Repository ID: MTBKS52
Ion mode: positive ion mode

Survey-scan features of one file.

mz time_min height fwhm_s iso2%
474.182 2.92 6.8e2 3 6
243.143 2.93 8.2e1 3 -
141.965 2.99 7.5e1 41 -
298.106 3.04 1.3e2 3 -
501.131 3.05 3.1e2 3 -
231.176 3.09 9.4e1 4 -
235.151 3.10 1.9e2 3 -
229.163 3.10 1.2e2 6 -
757.195 3.10 6.6e1 3 -
448.203 3.14 8.4e2 3 -
205.102 3.19 4.8e2 3 -
189.079 3.19 1.9e2 2 -
307.177 3.23 1.5e2 3 -
561.251 3.26 3.1e2 4 -
359.234 3.29 9.7e1 3 -
338.099 3.29 9.1e1 3 -
261.150 3.33 8.6e1 3 -
141.967 3.33 7.0e1 5 -
757.225 3.34 8.8e1 2 -
231.176 3.35 2.9e2 3 -
599.171 3.39 6.8e1 5 -
611.173 3.50 1.4e2 3 -
141.966 3.52 7.2e1 7 -
457.123 3.54 6.4e1 4 -
580.152 3.59 1.6e2 4 -
693.094 3.59 8.5e1 5 -
1214.219 3.59 7.3e1 4 49
582.164 3.60 2.2e3 3 6
1161.306 3.60 3.7e2 3 23
613.150 3.60 1.5e2 4 -
563.152 3.60 1.5e2 4 -
607.614 3.60 7.1e1 3 -
579.146 3.61 1.2e2 3 -
177.061 3.64 1.7e2 5 -
449.122 3.66 1.3e2 4 -
467.126 3.66 9.6e1 3 -
655.200 3.70 3.3e2 3 -
493.141 3.70 9.7e1 4 -
141.966 3.70 7.0e1 13 -
581.159 3.71 1.2e3 3 -
401.167 3.71 8.7e1 4 -
406.177 3.75 6.7e1 4 -
265.163 3.78 9.8e1 3 -
582.164 3.80 3.6e3 7 5
1161.310 3.80 3.9e2 6 33
1742.467 3.80 2.7e2 4 -
580.152 3.80 2.5e2 6 -
563.149 3.80 2.1e2 6 -
1214.218 3.80 1.1e2 7 -
597.156 3.80 9.8e1 6 -
579.147 3.81 2.0e2 6 -
608.125 3.81 8.2e1 6 -
406.172 3.81 6.8e1 4 -
607.612 3.82 7.3e1 5 -
613.153 3.85 2.2e2 6 -
245.196 3.87 1.8e2 3 -
566.167 3.88 2.0e3 3 -
547.152 3.88 1.6e2 3 -
1146.323 3.88 9.1e1 3 -
209.160 3.92 1.2e2 3 -
612.175 3.92 3.3e3 3 6
449.116 3.92 2.7e2 3 -
1221.326 3.92 2.4e2 3 -
665.090 3.92 1.1e2 4 -
1274.251 3.92 9.4e1 3 -
610.162 3.93 2.2e2 4 -
643.161 3.93 1.7e2 4 -
664.086 3.93 1.5e2 4 -
609.149 3.93 1.1e2 4 -
515.153 3.94 1.2e2 3 -
609.157 3.94 1.0e2 4 -
727.218 3.97 2.4e2 3 -
757.221 3.97 9.1e1 6 -
422.169 3.97 1.0e2 3 -
565.165 3.98 1.2e3 3 -
595.178 3.99 3.1e2 3 -
337.065 4.01 3.2e2 5 -
652.821 4.03 1.3e2 2 -
272.125 4.03 6.3e1 3 -
1129.319 4.05 3.7e2 3 18
1182.234 4.05 7.9e1 3 -
565.130 4.06 6.7e3 3 -
566.167 4.06 3.9e3 5 4
547.154 4.06 3.5e2 3 -
1693.473 4.06 3.1e2 2 51
245.194 4.06 2.2e2 3 -
727.222 4.07 1.1e2 4 -
956.141 4.07 8.7e1 4 -
341.093 4.08 1.6e2 3 -
1294.208 4.08 7.3e1 3 -
340.082 4.08 7.6e2 3 -
730.057 4.08 1.2e2 2 -
787.238 4.08 6.9e1 3 -
611.172 4.11 1.6e2 5 -
449.110 4.12 2.5e3 3 -
448.114 4.12 1.3e2 4 -
450.122 4.13 5.2e2 4 -
774.210 4.14 6.9e1 3 -
773.193 4.14 1.4e2 5 -
618.076 4.14 7.4e1 4 -
1129.319 4.15 1.4e2 2 22
1182.231 4.16 6.7e1 5 44
547.155 4.17 2.6e2 4 -
141.964 4.21 7.1e1 10 -
236.187 4.25 5.2e2 4 -
141.967 4.25 6.2e1 5 -
596.181 4.28 3.3e3 4 5
433.124 4.28 3.1e2 4 -
649.100 4.28 1.4e2 4 -
1243.255 4.28 1.1e2 3 -
597.428 4.28 6.8e1 2 -
648.092 4.29 1.6e2 5 -
617.165 4.29 6.5e1 4 -
141.964 4.33 6.3e1 6 -
480.232 4.34 7.7e2 3 7
579.179 4.35 4.2e2 3 -
758.210 4.38 4.5e3 3 5
1513.424 4.38 1.6e2 3 -
566.174 4.38 1.2e2 4 -
197.086 4.38 6.5e1 3 -
756.198 4.39 1.3e2 2 -
179.075 4.39 7.5e1 4 -
755.192 4.40 8.9e1 5 -
787.212 4.41 8.8e3 3 10
626.190 4.41 2.9e3 4 6
678.098 4.41 8.7e1 3 -
1574.443 4.41 7.2e1 3 -
482.249 4.42 5.4e2 3 -
819.210 4.42 1.1e2 4 -
1411.393 4.42 9.9e1 3 -
679.108 4.43 7.7e1 4 -
535.155 4.45 8.8e2 3 8
480.232 4.46 6.3e2 3 -
141.967 4.47 7.0e1 6 -
611.175 4.48 7.1e1 14 -
496.227 4.49 6.7e1 4 -
801.234 4.51 1.1e2 3 -
653.148 4.52 1.9e2 3 -
683.154 4.52 1.8e3 3 9
565.170 4.52 8.0e1 7 -
715.151 4.53 1.2e2 3 -
279.179 4.54 1.3e2 3 -
433.122 4.56 6.3e2 3 -
757.208 4.57 3.0e2 4 -
579.184 4.58 2.3e2 4 -
141.964 4.60 6.3e1 8 -
339.078 4.63 6.5e2 3 -
503.200 4.65 8.6e2 3 -
311.139 4.65 2.3e2 5 -
341.148 4.65 2.0e2 3 -
593.163 4.65 1.9e2 4 -
323.138 4.65 1.9e2 3 -
538.239 4.65 1.4e2 4 -
757.208 4.66 9.6e2 3 12
787.221 4.67 2.8e2 3 -
147.047 4.68 3.6e2 3 -
463.132 4.71 5.3e2 3 7
449.117 4.73 6.9e2 3 -
339.081 4.74 2.8e2 3 -
655.199 4.74 3.7e2 3 -
141.966 4.74 7.6e1 6 -
331.090 4.75 1.0e2 3 -
271.068 4.75 8.7e1 4 -
479.131 4.76 9.6e1 3 -
577.166 4.79 9.8e1 17 -
141.962 4.81 6.2e1 4 -
207.072 4.82 6.4e1 3 -
147.051 4.83 1.3e2 3 -
801.229 4.84 8.1e3 2 9
741.213 4.85 5.5e3 4 10
1293.370 4.85 3.2e2 3 32
177.060 4.85 6.4e1 7 -
493.131 4.86 4.1e3 3 -
331.076 4.86 3.0e3 3 -
494.143 4.86 1.4e3 4 -
495.154 4.86 3.5e2 4 -
1233.348 4.86 2.2e2 3 26
1541.445 4.86 7.3e1 5 -
771.208 4.87 1.1e4 3 -
772.228 4.87 3.7e3 5 6
1263.356 4.87 5.5e2 4 26
333.102 4.87 1.6e2 4 -
825.144 4.89 8.1e1 5 -
385.139 4.90 1.4e2 4 -
655.200 4.91 4.6e2 3 -
347.087 4.91 1.4e2 4 -
509.141 4.91 7.9e1 4 -
301.078 4.92 5.9e2 4 -
463.133 4.92 4.5e2 3 9
207.071 4.94 1.2e2 3 -
182.195 4.98 8.3e1 4 -
659.206 4.99 1.6e2 3 -
671.205 5.00 9.9e1 6 -
595.186 5.01 8.0e1 6 -
639.200 5.03 2.9e3 3 -
493.142 5.03 1.0e2 4 -
569.323 5.03 8.2e1 4 -
609.192 5.06 2.5e2 3 -
655.196 5.06 7.8e1 4 -
689.220 5.08 6.7e2 3 12
527.169 5.08 1.2e2 4 -
347.086 5.08 7.2e1 3 -
577.164 5.09 6.8e2 4 -
625.188 5.11 5.7e2 3 -
741.215 5.12 1.2e3 4 11
317.040 5.12 2.7e2 4 -
569.199 5.13 1.3e2 4 -
787.224 5.13 1.1e2 5 -
595.178 5.13 9.7e1 17 -
801.237 5.14 3.0e2 3 -
787.208 5.15 7.6e1 6 -
771.224 5.16 1.0e3 4 13
659.211 5.20 1.8e2 4 -
191.151 5.22 6.8e1 3 -
331.091 5.23 2.1e2 7 -
463.134 5.23 1.4e2 3 -
209.161 5.23 1.1e2 3 -
353.095 5.23 6.1e2 7 -
719.227 5.23 1.6e2 4 -
557.177 5.23 1.1e2 3 -
859.203 5.25 1.4e3 3 15
891.201 5.25 8.7e1 4 -
354.103 5.28 6.9e1 4 -
493.123 5.29 4.5e3 3 -
492.137 5.29 1.4e2 5 -
985.275 5.29 2.0e3 3 16
494.140 5.29 1.7e3 5 -
495.152 5.29 4.5e2 5 -
829.196 5.29 2.1e2 6 13
1038.181 5.30 9.8e1 3 -
588.091 5.30 6.6e1 6 -
689.218 5.31 7.7e2 4 10
527.166 5.31 1.4e2 4 -
955.264 5.31 7.7e1 3 -
463.134 5.32 4.6e2 4 -
214.188 5.32 6.5e1 3 -
845.220 5.34 1.1e2 4 -
133.107 5.34 7.9e1 3 -
719.228 5.45 1.2e2 3 -
659.210 5.45 9.4e1 5 -
831.244 5.50 6.2e2 4 -
493.142 5.51 7.9e2 4 -
745.215 5.51 1.4e2 5 17
331.089 5.51 9.3e1 5 -
689.218 5.53 8.1e2 4 10
801.248 5.57 9.2e1 3 -
659.203 5.63 1.8e2 5 -
719.234 5.64 1.4e2 4 -
599.318 5.64 1.1e2 4 -
158.968 5.65 6.2e1 25 -
801.233 5.67 4.5e2 4 16
141.965 5.67 9.0e1 52 -
567.189 5.67 7.8e1 4 -
689.220 5.72 7.7e2 5 11
771.220 5.73 1.0e2 3 -
411.047 5.77 3.7e2 4 -
331.092 5.77 7.3e1 5 -
579.146 5.80 1.8e2 6 -
113.969 5.94 7.0e1 16 -
158.970 6.00 6.2e1 4 -
699.202 6.03 1.7e2 5 -
659.214 6.06 6.6e1 7 -
690.218 6.11 6.8e1 5 -
629.143 6.11 6.3e1 4 -
689.223 6.12 1.8e2 4 -
481.319 6.30 7.4e1 6 -
547.295 6.38 1.0e2 4 -
113.969 6.49 6.4e1 43 -
549.313 6.60 1.1e2 4 -
158.967 6.75 7.7e1 59 -
141.964 6.87 1.1e2 82 -
599.314 6.96 1.4e2 5 -
332.094 7.04 2.2e2 7 -
527.163 7.07 3.4e2 6 -
365.149 7.11 6.2e1 10 -
710.378 7.12 1.0e3 4 -
293.216 7.12 7.7e2 5 -
711.383 7.12 7.4e2 4 44
294.223 7.12 1.8e2 4 -
505.362 7.12 1.5e2 3 -
352.233 7.12 1.4e2 5 -
383.161 7.12 1.3e2 8 73
149.137 7.12 1.2e2 6 -
257.199 7.12 9.1e1 6 -
681.432 7.12 7.0e1 4 -
708.381 7.12 6.7e1 4 -
346.270 7.12 6.5e1 5 -
159.121 7.12 6.3e1 5 -
351.222 7.13 5.6e2 5 -
195.143 7.13 3.4e2 6 -
276.212 7.13 2.8e2 6 -
266.069 7.13 7.9e1 9 -
213.156 7.13 7.4e1 6 -
621.450 7.13 6.4e1 4 -
364.143 7.14 2.2e2 10 -
360.284 7.14 6.4e1 7 -
527.164 7.26 2.6e2 6 -
158.968 7.39 8.7e1 18 -
147.124 7.48 6.8e1 5 -
165.133 7.48 7.8e1 9 -
712.415 7.53 6.1e1 5 -
714.410 7.54 7.4e2 4 23
295.233 7.54 6.3e2 5 -
353.238 7.54 4.0e2 5 -
195.143 7.54 3.6e2 6 -
277.222 7.54 3.6e2 4 -
717.416 7.54 2.7e2 5 -
296.241 7.54 1.3e2 4 -
149.137 7.54 1.3e2 6 -
385.178 7.54 1.3e2 10 62
266.068 7.54 1.2e2 7 -
507.373 7.54 1.2e2 3 -
719.420 7.54 1.2e2 3 24
213.156 7.54 1.2e2 4 -
366.158 7.54 1.1e2 8 -
307.095 7.54 1.1e2 3 -
683.476 7.54 8.5e1 3 -
159.122 7.54 7.6e1 5 -
277.225 7.55 3.2e2 9 -
354.249 7.55 8.8e1 6 -
177.133 7.55 7.2e1 5 -
612.307 7.56 6.7e1 6 -
179.148 7.64 2.9e2 7 -
598.328 7.64 1.8e2 6 -
269.092 7.64 6.9e1 4 -
197.157 7.65 9.5e1 3 -
279.099 7.65 6.5e1 11 -
238.074 7.66 8.4e1 8 -
111.023 7.72 7.8e1 53 -
549.315 7.88 6.0e2 9 9
638.250 7.88 1.6e2 9 -
301.261 7.88 1.5e2 13 -
257.235 7.88 8.3e1 9 -
283.251 7.88 6.5e1 4 -
567.328 7.89 3.2e2 7 -
531.309 7.89 1.3e2 6 -
639.257 7.90 1.1e2 7 -
607.323 7.90 9.2e1 4 -
158.967 7.91 8.1e1 71 -
141.965 8.24 1.1e2 8 -
113.969 8.26 6.8e1 70 -
113.969 8.38 6.8e1 30 -
141.965 8.39 1.1e2 15 12
141.964 8.64 1.1e2 9 -
113.969 8.85 6.2e1 30 -
141.965 8.87 1.1e2 13 -
158.968 8.95 7.0e1 23 -
466.233 9.01 1.5e2 11 -
474.260 9.01 1.2e2 9 -
267.129 9.01 7.5e1 7 -
121.069 9.01 7.2e1 13 -
486.117 9.01 6.6e1 9 -
432.249 9.01 1.7e2 21 -
404.217 9.01 1.6e2 9 -
409.173 9.01 1.3e2 7 -
790.393 9.01 8.8e1 7 17
387.188 9.02 1.0e3 19 -
105.074 9.03 1.2e2 15 -
418.233 9.07 1.4e2 21 -
141.967 9.16 1.1e2 16 -
113.969 9.28 6.2e1 36 -
141.966 9.74 1.1e2 29 -
141.966 10.11 8.2e1 25 -
354.283 10.18 8.9e1 14 -
731.305 10.18 6.7e1 11 -
659.379 10.19 1.2e2 11 -
695.416 10.19 6.4e1 12 -
497.323 10.21 1.4e2 24 -
694.413 10.22 1.5e2 10 -
730.302 10.23 1.2e2 11 -
476.289 10.29 2.1e2 10 -
520.294 10.33 1.3e2 2 -
520.289 10.36 1.3e2 3 -
476.285 10.43 1.3e2 3 -
335.268 10.45 1.4e2 12 -
261.228 10.45 1.0e2 11 -
367.157 10.45 9.2e1 10 -
699.369 10.46 3.1e2 10 -
354.283 10.47 1.6e2 10 -
659.375 10.48 1.1e2 8 -
705.334 10.48 7.7e1 6 -
730.299 10.49 1.9e2 10 -
705.346 10.49 7.5e1 9 -
353.278 10.49 5.1e2 11 -
694.415 10.50 2.8e2 10 -
111.021 10.51 1.2e2 6 -
476.288 10.56 3.5e2 11 5
519.339 10.59 2.9e2 11 -
518.333 10.63 9.3e2 12 -
694.409 10.63 1.4e2 5 -
694.417 10.74 1.0e2 6 -
141.965 10.79 8.4e1 46 -
277.224 10.84 3.8e2 20 -
278.230 10.88 8.2e1 12 -
505.269 10.95 1.0e2 4 -
334.257 10.95 8.1e1 9 -
487.258 10.98 7.4e1 6 -
333.252 11.00 3.5e2 25 -
487.253 11.00 6.9e1 7 -
505.264 11.01 1.1e2 4 -
